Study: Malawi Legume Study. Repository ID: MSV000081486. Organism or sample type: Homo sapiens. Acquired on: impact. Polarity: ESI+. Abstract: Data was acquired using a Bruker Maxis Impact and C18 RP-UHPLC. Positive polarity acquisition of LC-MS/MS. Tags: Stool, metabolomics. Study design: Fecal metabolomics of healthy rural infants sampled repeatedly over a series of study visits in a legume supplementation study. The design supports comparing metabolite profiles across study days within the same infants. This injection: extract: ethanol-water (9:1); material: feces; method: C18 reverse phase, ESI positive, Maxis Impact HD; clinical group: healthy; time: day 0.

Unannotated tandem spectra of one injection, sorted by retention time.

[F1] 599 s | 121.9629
81.0698=8 121.9662=100

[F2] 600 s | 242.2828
85.1034=9 87.9773=11
90.9776=11 99.1161=5
107.9609=7 128.9565=4
172.9821=7 173.0971=6
184.0772=7 185.0393=5
195.9699=4 199.0455=8
201.1190=3 203.1319=7
242.2861=100

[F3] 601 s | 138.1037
110.0752=9 120.0564=5
122.0832=8 138.1029=100

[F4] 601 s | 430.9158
90.9755=7 101.0733=10
158.9647=20 162.9985=7
165.0849=4 215.0073=4
226.9536=100 227.9578=9
229.9658=5 256.0428=5
258.0040=7 298.9769=5
362.9266=5 375.8067=5
428.3152=22 429.2155=6
429.2844=49 429.3493=5

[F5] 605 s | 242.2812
87.9777=6 90.9774=12
106.9517=13 107.9666=11
152.9619=8 167.1199=7
173.9925=14 189.0860=6
195.9627=5 202.9884=9
215.1363=6 217.1105=10
226.1146=8 242.2840=100

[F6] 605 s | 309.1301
87.9788=12 90.9759=24
116.1379=10 169.0325=8
172.9796=7 178.1849=9
191.0214=8 196.9751=9
214.9830=12 224.1212=14
227.1029=9 237.1163=10
241.9781=11 249.1106=6
253.0971=9 263.1199=7
307.1580=7 309.1303=100

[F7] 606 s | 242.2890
85.0999=100 90.9771=61
151.0933=41 172.0796=20
172.9751=22 173.9942=34
196.9711=22 204.1569=37
215.0918=33 223.0866=24

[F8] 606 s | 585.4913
87.0460=8 213.9844=10
216.9274=10 226.9517=7
253.9371=8 259.0110=7
263.9624=13 321.9150=8
368.9516=9 446.9302=8
494.8956=23 495.9090=8
559.3735=9 582.3708=42
582.8748=17 583.3724=20
583.8661=11 585.4905=100

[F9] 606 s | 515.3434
87.9780=35 195.1029=36
203.0369=32 204.0631=32
211.0455=38 227.9865=31
230.0481=33 235.9631=55
263.9603=100 322.9876=33
327.2331=32 331.9407=89
380.1197=35 399.9305=56
423.5152=36 512.8337=36
513.2855=61 513.5150=34

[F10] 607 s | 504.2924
87.9730=17 133.9853=19
146.9954=17 148.0240=17
205.9904=24 232.9995=20
233.0253=26 234.0164=18
298.0246=17 358.2202=24
376.1805=17 399.2498=38
429.1980=19 436.9456=23
457.2819=69 501.3345=24
501.3718=56 504.2923=100

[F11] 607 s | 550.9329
81.0326=63 87.0479=54
161.9198=54 193.0422=54
214.0942=65 216.9207=54
236.1308=67 266.2800=63
295.1180=54 298.3499=100
416.9596=91 479.2534=67
504.9239=63 505.1143=76
509.4201=72 518.8562=61
534.5180=74 535.5156=57

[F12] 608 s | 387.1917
82.9402=27 87.9766=69
90.9774=58 149.0447=33
152.0092=51 169.0290=86
170.0309=46 184.8918=29
190.0204=26 236.0042=33
251.1302=28 341.1943=41
342.0269=33 343.1778=31
370.9510=29 385.1893=45
385.2602=100 385.2986=77

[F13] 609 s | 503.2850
93.0309=7 158.9686=20
163.0046=9 169.0336=8
191.0439=8 195.9762=8
215.0691=10 226.9456=10
233.0405=7 301.0251=9
366.2905=7 369.1584=7
457.2849=29 465.0104=8
501.0764=10 501.3077=13
501.3408=15 503.2797=100

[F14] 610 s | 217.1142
80.9470=100 82.9409=27
90.9701=27 135.0814=17
148.0109=24 158.0885=14
160.0382=16 162.0701=12
173.9915=31 174.1035=15
199.1060=16 202.1173=17

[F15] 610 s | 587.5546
90.9764=10 134.1050=6
158.9637=6 195.9742=14
217.9592=7 235.9710=7
272.3162=8 295.9026=6
303.9546=8 305.2100=7
353.1882=6 368.9536=10
454.2495=7 473.9975=7
509.4872=6 585.0229=8
585.3002=7 587.5483=100

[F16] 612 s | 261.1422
90.9748=100 125.0319=20
126.0305=98 146.0615=32
148.0148=38 150.0937=20
158.9625=70 160.9903=32
165.1384=34 189.0806=30
190.1095=31 192.9088=24
256.8950=19

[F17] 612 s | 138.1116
95.0599=46 98.0752=100
109.0734=77 122.0886=74

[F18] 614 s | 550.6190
89.0643=49 153.1043=28
173.9933=32 200.1182=30
209.0464=28 226.9529=41
233.9309=26 240.9754=26
249.0485=37 265.1106=26
295.0150=47 298.3486=100
336.9535=32 365.1652=27
481.2814=26 508.9872=26
545.2878=27 547.3944=43

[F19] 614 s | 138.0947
82.0522=49 121.0647=100
123.0813=65

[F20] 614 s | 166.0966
124.0868=87 125.0866=8
148.0909=7 166.0992=100

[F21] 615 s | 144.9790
121.9660=100 122.9688=5
131.9620=16

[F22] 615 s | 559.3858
87.0422=9 191.0118=11
200.0663=8 211.0297=7
226.9515=22 276.1234=6
294.9403=6 310.1685=8
347.1680=6 352.0106=8
359.0711=7 369.1412=6
457.6731=7 515.3193=15
516.3313=7 536.3725=7
542.9120=10 559.3809=100

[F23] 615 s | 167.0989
84.0440=9 124.0872=100
125.0749=18 149.0874=5
167.0966=16

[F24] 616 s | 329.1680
80.0224=38 105.0060=58
137.0610=31 148.0865=38
149.0645=42 155.9633=27
158.9635=100 176.9857=27
179.0656=49 190.9709=31
192.0276=35 195.9670=37
198.0806=41 204.1764=38
207.1282=53 255.1197=40
259.0095=36 283.1543=37

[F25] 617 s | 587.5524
99.0800=8 137.0590=7
178.0075=6 195.9701=15
223.0907=7 226.9505=8
256.9611=6 295.1769=6
368.9488=6 381.1925=6
386.9741=7 494.9007=8
496.9214=7 520.4675=7
584.8475=9 585.3086=9
585.5757=6 587.5490=100

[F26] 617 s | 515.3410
85.0999=20 90.9780=19
140.9754=24 147.0239=23
152.9665=49 195.9740=97
233.1218=25 235.9659=32
243.9484=26 245.0521=24
263.9618=100 315.1879=21
331.9446=19 365.2047=19
383.0075=21 512.5116=26
513.2681=44 513.3475=28

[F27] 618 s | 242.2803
85.0785=4 90.9703=3
106.9485=3 107.9693=2
113.0862=2 173.9855=7
174.9989=2 175.0342=2
176.0817=3 184.8840=3
195.9765=2 199.1236=3
200.0651=3 203.1501=2
213.9846=6 222.0039=2
242.2840=100

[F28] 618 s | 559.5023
152.9364=39 158.9648=67
170.0333=61 195.9693=57
212.0448=33 226.9515=100
230.0776=33 265.1975=43
295.9116=37 326.8754=46
356.1707=37 388.2577=34
468.0007=39 503.2608=46
515.3170=40 556.9002=49
557.3001=52 557.5383=36

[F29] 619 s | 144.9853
121.9656=100 131.9624=11
144.9821=29

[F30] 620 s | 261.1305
90.9750=20 107.9664=6
125.0121=6 125.0348=5
125.0656=5 126.0292=28
132.9831=4 158.9668=3
189.0891=4 223.1719=4
243.1604=4 244.1774=4
261.1306=100

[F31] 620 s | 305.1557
104.0098=7 105.0025=12
113.0600=4 148.0061=6
168.0392=19 168.0798=6
169.0394=5 170.0248=10
190.0208=23 191.0217=5
212.2382=7 235.0536=6
239.0270=6 247.1344=5
258.0013=4 263.2040=5
303.2249=6 305.1565=100

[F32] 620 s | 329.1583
90.9758=38 105.0015=9
107.9657=6 123.0397=7
134.0993=6 137.0570=13
149.0615=6 158.9666=15
166.1012=9 195.9715=6
197.0816=6 207.1014=7
213.0112=8 234.9958=7
235.1403=7 253.1408=7
327.3849=10 329.1576=100

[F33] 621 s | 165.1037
82.0669=4 83.0662=8
84.0433=5 107.0605=5
124.0871=100 126.0872=5
148.0850=20

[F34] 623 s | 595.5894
195.9701=45 208.9015=10
217.9594=19 226.9500=14
228.2135=10 235.9668=28
263.9609=24 282.9339=14
300.9505=15 331.9528=26
344.0020=10 368.9560=22
378.2139=11 386.9591=20
436.9389=17 500.9814=10
504.9258=100 559.8627=12

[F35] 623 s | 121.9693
83.0567=10 121.9670=100

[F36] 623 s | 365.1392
90.9773=100 158.9644=48
159.9677=8 189.1211=6
226.9133=6 226.9533=54
227.9604=7 236.9872=8
247.0994=6 247.1640=9
275.1678=7 279.1306=10
296.9988=9 297.1333=10
305.1112=9 319.0959=7
363.1689=10 365.1382=61

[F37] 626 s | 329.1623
87.9789=7 90.9757=16
123.0430=12 135.0025=5
148.0877=5 158.9553=8
163.0005=9 165.1171=5
174.0100=10 181.0930=8
197.0795=8 207.1240=12
270.0906=6 283.1520=6
284.1526=8 285.9700=5
326.3910=6 329.1588=100

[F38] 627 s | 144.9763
121.9665=100 122.9703=5
131.9619=12

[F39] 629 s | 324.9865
87.9742=15 90.9757=100
97.0616=8 107.9972=12
142.9802=9 148.0094=17
158.9651=45 173.9862=19
190.0190=22 191.0341=18
195.9731=12 198.9673=9
213.0116=11 252.7226=9
255.0599=14 278.9451=14
298.1769=8 323.1795=8

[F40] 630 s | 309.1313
87.9752=9 140.9709=5
152.9270=5 158.9717=6
162.9941=6 165.0544=7
173.1069=6 174.0152=7
237.0347=4 241.9773=4
249.0812=6 251.0918=5
268.0076=6 270.2846=12
275.0901=5 281.7888=6
307.1420=5 309.1303=100

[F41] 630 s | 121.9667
107.0593=22 121.9660=100
